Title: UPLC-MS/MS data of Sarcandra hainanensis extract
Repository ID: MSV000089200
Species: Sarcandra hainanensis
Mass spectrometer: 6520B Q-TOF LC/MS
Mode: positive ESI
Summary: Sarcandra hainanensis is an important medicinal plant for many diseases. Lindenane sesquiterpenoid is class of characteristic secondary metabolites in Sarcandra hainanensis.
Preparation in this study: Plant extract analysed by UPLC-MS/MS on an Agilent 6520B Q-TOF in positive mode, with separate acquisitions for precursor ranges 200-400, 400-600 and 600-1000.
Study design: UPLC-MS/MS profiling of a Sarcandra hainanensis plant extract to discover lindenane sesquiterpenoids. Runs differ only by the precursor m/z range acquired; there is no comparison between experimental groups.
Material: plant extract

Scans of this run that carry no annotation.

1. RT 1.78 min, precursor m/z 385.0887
71.048 (rel. 49)
74.095 (rel. 100)
98.976 (rel. 62)
115.042 (rel. 44)
121.058 (rel. 73)
128.044 (rel. 70)
136.921 (rel. 47)
136.983 (rel. 54)
138.001 (rel. 48)
138.991 (rel. 71)
145.098 (rel. 47)
149.091 (rel. 55)
151.047 (rel. 56)
155.065 (rel. 75)
161.092 (rel. 98)
164.975 (rel. 61)
170.989 (rel. 55)
187.066 (rel. 43)
196.937 (rel. 49)
211.016 (rel. 46)
213.098 (rel. 53)
293.041 (rel. 48)

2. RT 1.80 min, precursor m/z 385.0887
53.040 (rel. 68)
74.101 (rel. 64)
81.039 (rel. 60)
84.046 (rel. 50)
86.089 (rel. 90)
93.065 (rel. 54)
98.983 (rel. 100)
119.014 (rel. 53)
125.053 (rel. 62)
137.049 (rel. 54)
145.012 (rel. 84)
149.984 (rel. 51)
167.060 (rel. 78)
170.996 (rel. 96)
175.074 (rel. 65)
177.050 (rel. 50)
203.048 (rel. 84)
220.049 (rel. 69)
233.771 (rel. 71)
267.777 (rel. 63)
314.976 (rel. 56)
325.027 (rel. 89)

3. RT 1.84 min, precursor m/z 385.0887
74.098 (rel. 51)
84.040 (rel. 51)
86.060 (rel. 53)
121.101 (rel. 52)
170.996 (rel. 82)
181.038 (rel. 50)
183.101 (rel. 41)
190.119 (rel. 42)
193.082 (rel. 46)
217.112 (rel. 47)
227.056 (rel. 75)
232.942 (rel. 73)
242.063 (rel. 45)
256.959 (rel. 62)
273.076 (rel. 50)
281.076 (rel. 100)
289.050 (rel. 46)
292.097 (rel. 45)
325.014 (rel. 89)
325.081 (rel. 53)
325.157 (rel. 42)
385.087 (rel. 89)

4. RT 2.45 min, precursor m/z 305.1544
55.021 (rel. 45)
55.051 (rel. 44)
79.054 (rel. 32)
91.051 (rel. 38)
93.070 (rel. 41)
105.067 (rel. 39)
107.046 (rel. 37)
107.084 (rel. 39)
109.062 (rel. 26)
117.068 (rel. 40)
121.102 (rel. 44)
123.079 (rel. 29)
133.094 (rel. 42)
135.078 (rel. 31)
137.055 (rel. 46)
137.086 (rel. 35)
145.097 (rel. 26)
147.078 (rel. 56)
147.111 (rel. 34)
163.076 (rel. 31)
191.065 (rel. 33)
305.155 (rel. 100)

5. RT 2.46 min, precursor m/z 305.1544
67.055 (rel. 43)
74.097 (rel. 52)
79.054 (rel. 92)
81.030 (rel. 41)
81.067 (rel. 65)
85.065 (rel. 58)
91.053 (rel. 86)
95.049 (rel. 37)
99.042 (rel. 47)
105.069 (rel. 100)
107.086 (rel. 56)
115.056 (rel. 53)
119.086 (rel. 88)
121.063 (rel. 42)
121.100 (rel. 44)
123.072 (rel. 39)
125.058 (rel. 39)
133.090 (rel. 70)
137.054 (rel. 39)
145.095 (rel. 39)
149.103 (rel. 53)
159.112 (rel. 45)

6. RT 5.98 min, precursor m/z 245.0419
69.033 (rel. 76)
83.049 (rel. 65)
93.072 (rel. 45)
105.071 (rel. 79)
107.085 (rel. 53)
117.066 (rel. 47)
119.084 (rel. 51)
121.103 (rel. 62)
131.084 (rel. 55)
135.078 (rel. 69)
145.100 (rel. 75)
147.109 (rel. 48)
149.094 (rel. 74)
157.102 (rel. 46)
159.114 (rel. 92)
161.124 (rel. 54)
173.095 (rel. 57)
173.128 (rel. 97)
187.108 (rel. 100)
193.121 (rel. 55)
201.131 (rel. 54)
229.124 (rel. 82)

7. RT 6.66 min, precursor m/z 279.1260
71.048 (rel. 46)
83.048 (rel. 55)
99.044 (rel. 100)
105.070 (rel. 68)
119.085 (rel. 77)
133.098 (rel. 50)
145.098 (rel. 53)
147.082 (rel. 56)
157.099 (rel. 88)
167.069 (rel. 48)
171.115 (rel. 75)
175.074 (rel. 50)
175.106 (rel. 64)
187.108 (rel. 74)
189.091 (rel. 56)
199.109 (rel. 59)
203.067 (rel. 47)
203.104 (rel. 49)
215.105 (rel. 90)
217.122 (rel. 100)
243.099 (rel. 48)
245.118 (rel. 66)

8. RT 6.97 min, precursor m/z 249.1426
69.070 (rel. 77)
93.070 (rel. 94)
105.068 (rel. 74)
107.082 (rel. 66)
119.085 (rel. 100)
121.099 (rel. 49)
125.057 (rel. 42)
131.082 (rel. 63)
133.065 (rel. 66)
133.100 (rel. 70)
135.079 (rel. 42)
145.098 (rel. 53)
147.079 (rel. 88)
147.112 (rel. 51)
157.100 (rel. 53)
159.114 (rel. 51)
161.090 (rel. 58)
163.097 (rel. 51)
175.105 (rel. 50)
175.142 (rel. 64)
189.091 (rel. 47)
203.139 (rel. 56)

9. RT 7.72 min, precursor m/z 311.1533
59.060 (rel. 51)
79.055 (rel. 53)
81.069 (rel. 46)
93.068 (rel. 54)
95.081 (rel. 73)
105.070 (rel. 84)
107.081 (rel. 47)
119.084 (rel. 100)
121.101 (rel. 57)
131.085 (rel. 67)
133.098 (rel. 52)
143.080 (rel. 46)
145.101 (rel. 56)
147.077 (rel. 95)
147.114 (rel. 52)
149.090 (rel. 52)
159.114 (rel. 87)
161.080 (rel. 48)
175.075 (rel. 71)
175.103 (rel. 71)
189.089 (rel. 49)
215.105 (rel. 46)

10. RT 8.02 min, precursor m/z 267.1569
85.064 (rel. 54)
99.045 (rel. 74)
105.069 (rel. 61)
119.086 (rel. 85)
121.062 (rel. 50)
133.100 (rel. 60)
135.079 (rel. 49)
143.084 (rel. 56)
145.100 (rel. 78)
159.114 (rel. 87)
173.092 (rel. 68)
185.130 (rel. 100)
189.088 (rel. 50)
189.123 (rel. 50)
191.106 (rel. 87)
202.132 (rel. 51)
203.142 (rel. 60)
213.124 (rel. 78)
230.124 (rel. 60)
231.135 (rel. 81)
249.144 (rel. 49)
267.153 (rel. 82)

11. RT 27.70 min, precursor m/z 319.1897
67.055 (rel. 14)
69.034 (rel. 9)
81.072 (rel. 11)
83.087 (rel. 11)
85.062 (rel. 11)
93.072 (rel. 20)
95.083 (rel. 11)
107.081 (rel. 21)
109.104 (rel. 21)
115.037 (rel. 14)
125.092 (rel. 9)
131.088 (rel. 12)
135.076 (rel. 12)
137.058 (rel. 9)
145.100 (rel. 13)
147.115 (rel. 9)
173.129 (rel. 9)
187.150 (rel. 9)
259.202 (rel. 11)
261.147 (rel. 10)
271.157 (rel. 9)
319.185 (rel. 100)

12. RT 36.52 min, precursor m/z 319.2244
55.056 (rel. 12)
60.043 (rel. 7)
67.055 (rel. 6)
69.071 (rel. 13)
81.067 (rel. 11)
83.085 (rel. 9)
85.063 (rel. 5)
93.076 (rel. 7)
107.086 (rel. 6)
109.099 (rel. 10)
119.085 (rel. 5)
121.098 (rel. 7)
135.114 (rel. 6)
137.091 (rel. 10)
137.126 (rel. 6)
145.098 (rel. 9)
149.089 (rel. 8)
163.108 (rel. 13)
165.118 (rel. 7)
205.106 (rel. 7)
259.159 (rel. 7)
319.221 (rel. 100)
